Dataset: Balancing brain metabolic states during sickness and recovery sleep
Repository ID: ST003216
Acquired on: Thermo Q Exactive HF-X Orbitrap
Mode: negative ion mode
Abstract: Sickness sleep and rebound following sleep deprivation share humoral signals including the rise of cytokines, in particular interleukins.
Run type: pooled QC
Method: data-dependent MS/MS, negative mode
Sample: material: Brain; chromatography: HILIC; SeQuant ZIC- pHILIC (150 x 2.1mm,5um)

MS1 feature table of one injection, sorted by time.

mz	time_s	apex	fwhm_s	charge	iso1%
175.6318	704	1.0e6	9	-	-
462.0666	704	7.5e5	8	1	14
156.9296	704	6.5e5	12	-	-
94.9805	705	7.0e6	17	-	-
87.0450	705	3.8e6	9	-	-
158.9251	705	1.0e6	51	-	-
112.0514	706	2.6e6	12	-	-
115.0763	707	5.6e6	15	-	-
138.0195	707	4.2e6	22	-	-
143.1075	707	3.8e6	10	-	-
73.0293	707	2.7e6	5	-	-
89.0242	707	2.3e6	5	-	-
116.9283	708	6.7e6	12	-	-
219.1751	708	3.9e6	7	-	-
129.0919	708	2.9e6	7	-	-
174.9607	708	2.1e6	20	-	-
174.9368	708	1.7e6	6	-	-
156.9425	709	6.8e5	29	-	-
91.0219	709	6.3e6	18	-	-
121.0293	709	4.7e6	10	-	-
87.0450	709	3.8e6	9	-	-
256.9021	709	3.1e6	7	-	-
296.8819	711	7.6e5	20	1	20
432.8658	711	6.5e5	22	-	-
101.0606	712	4.9e6	11	-	-
73.0294	712	2.8e6	9	-	-
174.9382	712	2.0e6	4	-	-
143.1075	713	3.9e6	6	-	-
174.9747	713	2.1e6	25	-	-
121.0293	714	5.1e6	6	-	-
214.9365	714	3.0e6	8	-	-
157.1232	715	5.1e6	24	-	-
93.0344	715	4.9e6	20	-	-
176.9605	715	3.9e6	14	-	-
219.1752	715	3.7e6	4	-	-
89.0243	715	2.2e6	11	-	-
332.9099	715	1.1e6	64	-	-
174.9761	717	1.6e6	7	-	-
143.1075	718	3.7e6	8	-	-
112.0515	718	2.8e6	6	-	-
116.9284	719	6.8e6	12	-	-
174.9389	719	1.8e6	4	-	-
96.9695	719	3.2e6	4	-	-
115.0763	720	5.5e6	3	-	-
101.0607	720	5.1e6	5	-	-
73.0295	720	2.7e6	8	-	-
338.9884	720	2.0e6	8	1	9
174.9610	720	1.8e6	33	-	-
514.9525	720	6.2e5	8	-	-
87.0450	721	4.0e6	8	-	-
174.9523	721	2.7e6	26	-	-
166.9935	721	1.9e6	18	-	-
168.9907	721	1.3e6	8	-	-
354.8791	721	5.6e5	50	-	-
94.9805	722	6.9e6	13	-	-
129.0920	722	2.6e6	5	-	-
115.0763	724	5.5e6	8	-	-
143.1076	724	3.6e6	5	-	-
174.2849	724	9.0e5	13	-	-
112.0515	724	2.6e6	7	-	-
116.9284	725	7.1e6	4	-	-
94.9805	726	6.5e6	2	-	-
174.9377	726	1.8e6	11	-	-
91.0220	727	6.1e6	5	-	-
121.0293	727	4.8e6	4	-	-
87.0450	727	3.8e6	4	-	-
214.9365	727	2.5e6	3	-	-
89.0243	727	1.9e6	8	1	7
157.1232	728	4.8e6	3	-	-
219.1753	728	3.7e6	13	-	-
101.0607	729	4.8e6	8	-	-
91.0220	729	6.0e6	10	-	-
84.0090	729	2.7e6	25	1	4
115.0763	730	5.1e6	3	-	-
219.1752	730	3.9e6	5	-	-
112.0515	730	2.6e6	8	-	-
134.0471	730	1.8e6	87	-	-
94.9902	731	7.1e6	5	-	-
121.0293	731	4.9e6	10	-	-
214.9365	731	2.8e6	4	-	-
174.9522	732	2.0e6	26	-	-
174.9379	732	1.7e6	7	-	-
236.9123	732	5.7e5	8	-	-
94.9806	733	6.5e6	4	-	-
116.9284	735	6.9e6	3	-	-
87.0450	735	3.6e6	10	-	-
129.0920	735	2.8e6	14	-	-
174.9754	735	1.8e6	11	-	-
115.0763	736	5.6e6	17	-	-
214.9365	736	2.4e6	4	-	-
138.0195	737	4.2e6	28	-	-
96.9695	737	3.1e6	19	-	-
219.1752	739	3.7e6	6	-	-
87.0450	740	3.9e6	5	-	-
166.9935	740	2.2e6	22	-	-
101.0606	740	4.8e6	33	-	-
157.1232	740	4.7e6	14	-	-
176.9605	740	3.3e6	11	-	-
96.9695	743	2.7e6	4	-	-
143.1076	744	3.5e6	7	-	-
219.1752	745	3.7e6	8	-	-
214.9365	745	2.4e6	10	-	-
166.9935	745	2.2e6	11	-	-
112.0515	746	3.1e6	28	-	-
336.8685	746	1.3e6	17	-	-
178.9151	746	9.9e5	19	2	14
88.0403	746	5.8e5	115	-	-
174.9756	747	1.4e6	8	-	-
78.9590	749	7.0e6	11	-	-
91.0220	749	5.9e6	14	-	-
93.0344	749	5.0e6	35	-	-
87.0451	749	3.7e6	7	-	-
129.0919	749	2.9e6	3	-	-
358.8378	749	5.9e5	15	-	-
121.0293	751	4.7e6	19	-	-
219.1752	751	3.9e6	11	-	-
73.0294	751	2.5e6	7	-	-
94.9806	752	5.4e6	3	-	-
174.9609	752	1.7e6	15	-	-
156.9427	754	5.4e5	33	-	-
174.9742	757	1.3e6	10	-	-
174.9367	757	1.2e6	5	-	-
91.0219	757	6.0e6	12	-	-
87.0450	757	3.8e6	8	-	-
143.1075	757	3.6e6	15	-	-
129.0919	757	2.7e6	17	-	-
214.9365	757	2.5e6	40	-	-
73.0294	757	2.5e6	7	-	-
176.9605	760	2.7e6	4	-	-
166.9935	760	2.1e6	8	-	-
174.9379	760	1.4e6	8	-	-
84.0090	761	2.5e6	11	-	-
78.9590	763	7.0e6	20	-	-
157.1232	763	4.4e6	7	-	-
121.0293	763	4.3e6	4	-	-
174.9763	763	1.1e6	6	-	-
174.9524	763	1.7e6	15	-	-
94.9806	764	5.7e6	4	-	-
73.0294	764	2.7e6	8	-	-
174.9524	764	1.9e6	14	-	-
174.9608	764	1.8e6	12	-	-
89.0243	764	1.7e6	14	-	-
96.9695	765	2.7e6	11	-	-
84.0090	765	2.2e6	4	-	-
157.1232	766	4.8e6	19	-	-
101.0607	766	4.4e6	3	-	-
87.0450	766	3.5e6	6	-	-
166.9936	766	1.9e6	12	-	-
138.0195	767	4.3e6	7	-	-
112.0515	768	2.8e6	14	-	-
91.0220	768	5.9e6	36	-	-
121.0294	768	4.6e6	11	-	-
143.1076	768	3.8e6	6	-	-
129.0919	768	2.7e6	4	-	-
174.9383	768	1.3e6	8	-	-
101.0607	769	4.9e6	6	-	-
87.0451	769	3.7e6	17	-	-
94.9806	770	6.0e6	6	-	-
219.1753	770	3.8e6	18	-	-
174.9610	770	1.8e6	64	-	-
93.0345	771	4.9e6	14	-	-
174.9749	771	1.4e6	7	-	-
174.9366	772	9.1e5	6	-	-
129.0920	773	2.6e6	13	-	-
101.0607	776	4.3e6	7	-	-
73.0294	776	2.3e6	9	-	-
175.6320	776	6.9e5	16	-	-
115.0763	777	5.3e6	10	-	-
94.9902	777	5.3e6	29	-	-
78.9590	778	6.5e6	3	-	-
112.0515	779	2.9e6	6	-	-
134.0471	779	1.7e6	53	-	-
94.9903	780	5.0e6	7	-	-
96.9695	780	2.8e6	9	-	-
78.9590	781	6.0e6	9	-	-
143.1076	781	3.7e6	8	-	-
112.0515	782	3.2e6	24	-	-
358.9063	782	5.7e5	234	-	-
73.0294	783	2.4e6	18	-	-
138.0195	784	4.2e6	8	-	-
129.0920	784	2.7e6	7	-	-
89.0243	784	1.7e6	23	-	-
219.1753	784	3.9e6	7	-	-
174.9754	784	1.3e6	6	-	-
317.8738	785	1.3e6	8	-	-
166.9936	786	1.7e6	8	-	-
174.9523	786	1.5e6	12	-	-
121.0294	787	4.5e6	14	-	-
138.0195	787	4.2e6	6	-	-
143.1076	789	3.6e6	11	-	-
726.7944	789	1.3e6	146	-	-
174.9739	789	7.7e5	5	-	-
129.0919	789	2.6e6	9	-	-
214.9365	790	2.1e6	16	-	-
128.0351	791	7.1e6	14	-	-
96.9695	791	2.6e6	27	-	-
78.9590	792	5.7e6	5	-	-
101.0607	792	4.8e6	25	-	-
121.0293	792	4.6e6	19	-	-
115.0763	793	5.5e6	15	-	-
157.1232	793	4.7e6	8	-	-
138.0195	793	4.4e6	14	-	-
174.2847	793	5.7e5	21	-	-
78.9590	795	5.6e6	5	-	-
281.2483	795	1.2e6	4	-	-
93.0012	798	8.3e5	5	-	-
84.0090	799	2.6e6	41	-	-
129.0919	800	2.6e6	5	-	-
93.0344	801	5.1e6	65	-	-
115.0762	802	5.3e6	3	-	-
78.9589	802	5.3e6	6	-	-
175.6321	803	5.4e5	9	-	-
219.1752	805	3.7e6	11	-	-
73.0294	805	2.3e6	8	-	-
89.0243	806	1.6e6	9	-	-
102.0559	806	9.4e5	143	-	-
134.0472	806	1.6e6	3	-	-
115.0763	808	5.3e6	8	-	-
143.1077	808	3.6e6	6	-	-
174.9757	808	1.2e6	6	-	-
174.9363	808	8.3e5	3	-	-
78.9590	809	5.4e6	7	-	-
101.0606	809	4.7e6	28	-	-
138.0195	809	4.6e6	22	-	-
129.0919	809	2.7e6	11	-	-
128.0352	811	7.0e6	5	-	-
145.0981	811	5.8e5	12	-	-
112.0515	813	2.5e6	4	-	-
78.9590	814	5.0e6	4	-	-
238.8916	814	2.3e6	3	-	-
166.9935	814	1.5e6	5	-	-
118.9420	815	6.0e5	3	-	-
219.1752	816	3.5e6	5	-	-
143.1076	816	3.5e6	3	-	-
94.9901	816	3.2e6	5	-	-
174.9523	816	1.5e6	10	-	-
73.0294	817	3.2e6	8	-	-
128.0351	818	6.3e6	10	-	-
91.0219	818	5.8e6	21	-	-
166.9935	818	1.7e6	11	-	-
157.1232	818	4.7e6	10	-	-
129.0919	818	2.8e6	7	-	-
112.0515	818	2.6e6	5	-	-
255.2328	818	2.6e6	3	1	17
171.1390	818	1.9e6	126	-	-
85.0294	818	1.4e6	5	-	-
93.0012	818	1.0e6	46	-	-
227.2015	818	9.3e5	4	-	-
78.9590	819	4.9e6	3	-	-
89.0243	819	4.0e6	5	1	4
94.9903	819	3.8e6	5	1	1
87.0451	819	3.6e6	6	-	-
174.9755	821	1.2e6	5	-	-
129.0919	822	2.6e6	5	-	-
78.9589	823	5.1e6	5	-	-
94.9903	823	4.1e6	3	-	-
143.1075	823	3.9e6	34	-	-
219.1752	823	3.8e6	12	-	-
85.0294	823	1.2e6	30	-	-
115.0399	823	1.0e6	70	-	-
174.9741	823	9.3e5	5	-	-
91.0219	823	5.8e6	8	-	-
157.1231	823	4.4e6	12	-	-
87.0450	823	3.7e6	25	-	-
73.0294	823	3.2e6	14	-	-
590.8197	823	2.9e6	9	1	4
338.8165	823	7.7e5	8	1	15
414.8554	823	7.5e5	9	-	-
175.6318	823	5.7e5	12	-	-
89.0243	824	2.8e6	19	-	-
112.0515	824	2.7e6	9	-	-
174.9758	824	1.1e6	7	-	-
174.9392	824	6.5e5	8	-	-
174.2848	824	5.8e5	8	-	-
128.0351	825	6.4e6	5	-	-
283.2640	825	2.1e6	3	1	17
117.9285	825	1.0e6	145	-	-
96.9695	826	2.4e6	20	-	-
174.9746	826	1.2e6	9	-	-
174.9369	827	1.1e6	4	-	-
112.0514	828	2.7e6	8	-	-
128.0351	829	6.3e6	26	-	-
78.9589	829	5.0e6	5	-	-
398.8240	829	2.9e6	9	-	-
101.0242	829	8.2e5	65	-	-
198.9083	829	8.0e5	9	-	-
166.9935	830	1.6e6	8	-	-
275.8817	830	2.1e6	120	-	-
494.8218	831	1.6e6	9	-	-
670.7865	831	9.6e5	8	-	-
219.1752	834	3.8e6	13	-	-
94.9902	834	3.7e6	3	-	-
174.9375	834	1.2e6	7	-	-
73.0294	835	2.7e6	8	-	-
84.0090	835	2.5e6	25	-	-
115.0763	836	5.0e6	5	-	-
94.9902	836	3.8e6	23	1	2
173.1043	836	2.4e6	12	-	-
183.1124	836	1.8e6	9	-	-
166.9935	836	1.6e6	6	-	-
112.0514	840	2.4e6	5	-	-
176.9607	841	1.8e6	3	-	-
157.1231	842	4.3e6	3	-	-
174.9363	843	5.9e5	5	-	-
89.0243	844	3.0e6	7	-	-
134.0470	844	1.5e6	5	-	-
93.0344	845	4.9e6	6	-	-
138.0194	845	4.2e6	7	-	-
73.0294	845	2.8e6	18	-	-
112.0514	846	2.8e6	7	-	-
96.9694	846	2.4e6	10	-	-
238.8915	846	2.8e6	15	-	-
214.9364	849	1.6e6	15	-	-
174.9609	850	1.4e6	65	-	-
143.1075	851	3.4e6	3	-	-
94.9903	852	3.0e6	8	-	-
89.0243	852	2.4e6	9	-	-
174.9748	852	1.0e6	13	-	-
91.0219	853	6.0e6	25	-	-
93.0344	853	4.8e6	5	-	-
174.9374	853	1.0e6	19	-	-
550.8301	854	5.6e5	114	-	-
94.9805	855	5.6e6	7	-	-
93.0012	855	9.2e5	16	-	-
94.9805	857	5.8e6	8	-	-
176.9605	857	1.9e6	13	-	-
115.0763	858	5.4e6	4	-	-
219.1752	858	3.7e6	14	-	-
143.1075	858	3.6e6	17	-	-
112.0515	858	3.0e6	12	1	6
96.9695	858	2.5e6	14	-	-
128.0351	858	6.1e6	10	-	-
157.1231	858	4.4e6	10	-	-
138.0194	859	3.8e6	5	-	-
78.9589	861	4.3e6	8	-	-
219.1752	861	4.0e6	9	-	-
129.0919	863	2.6e6	17	-	-
138.0195	864	4.4e6	11	-	-
84.0090	864	2.2e6	6	-	-
214.9365	864	1.6e6	87	-	-
121.0293	865	4.5e6	13	-	-
134.0470	865	1.6e6	19	-	-
112.0515	866	2.7e6	10	-	-
176.9606	866	1.9e6	39	-	-
128.0352	867	5.6e6	4	-	-
78.9590	867	4.6e6	5	-	-
87.0450	873	3.7e6	14	-	-
94.9905	873	3.1e6	4	-	-
85.0294	874	1.7e6	25	-	-
128.0352	875	5.7e6	12	-	-
89.0243	875	3.1e6	26	-	-
94.9900	875	2.9e6	3	-	-
129.0919	875	2.6e6	7	-	-
91.0220	876	5.8e6	10	-	-
143.1076	876	3.8e6	13	-	-
174.9752	876	1.0e6	14	-	-
117.9285	877	9.9e5	73	-	-
174.9365	877	7.3e5	3	-	-
115.0763	879	5.4e6	22	-	-
96.9695	879	2.5e6	5	-	-
84.0090	879	2.4e6	20	-	-
93.0012	879	9.8e5	21	-	-
89.0243	880	3.8e6	4	-	-
85.0294	881	1.6e6	23	1	6
133.0868	881	7.6e5	6	-	-
116.9284	881	7.1e6	11	-	-
78.9590	881	4.4e6	15	-	-
87.0450	881	3.7e6	16	-	-
73.0294	881	3.6e6	23	-	-
94.9902	881	3.0e6	4	-	-
392.8766	881	8.2e5	223	-	-
91.0220	882	5.4e6	3	-	-
174.9387	882	9.7e5	8	-	-
89.0243	883	3.6e6	9	-	-
94.9903	883	2.8e6	4	-	-
112.0515	883	2.7e6	8	-	-
84.0090	884	2.4e6	3	-	-
128.0351	885	6.1e6	16	-	-
127.0511	885	6.8e5	4	-	-
94.9805	886	5.6e6	16	-	-
78.9590	888	4.2e6	10	-	-
134.0470	888	1.5e6	15	-	-
219.1752	888	3.7e6	15	-	-
115.0399	888	9.4e5	4	-	-
94.9902	889	3.3e6	10	-	-
129.0919	889	2.7e6	6	-	-
112.0515	890	2.5e6	10	-	-
96.9695	890	2.4e6	9	-	-
115.0399	892	1.1e6	10	-	-
174.9761	892	7.9e5	6	-	-
89.0243	893	3.6e6	6	-	-
174.9748	893	1.0e6	10	-	-
91.0219	894	5.8e6	15	-	-
196.9384	894	1.2e6	157	-	-
78.9589	895	3.9e6	5	-	-
96.9694	896	2.2e6	7	-	-
157.1231	898	4.7e6	3	-	-
166.9935	898	1.9e6	23	1	4
134.0470	898	1.4e6	10	-	-
138.0195	899	4.3e6	30	-	-
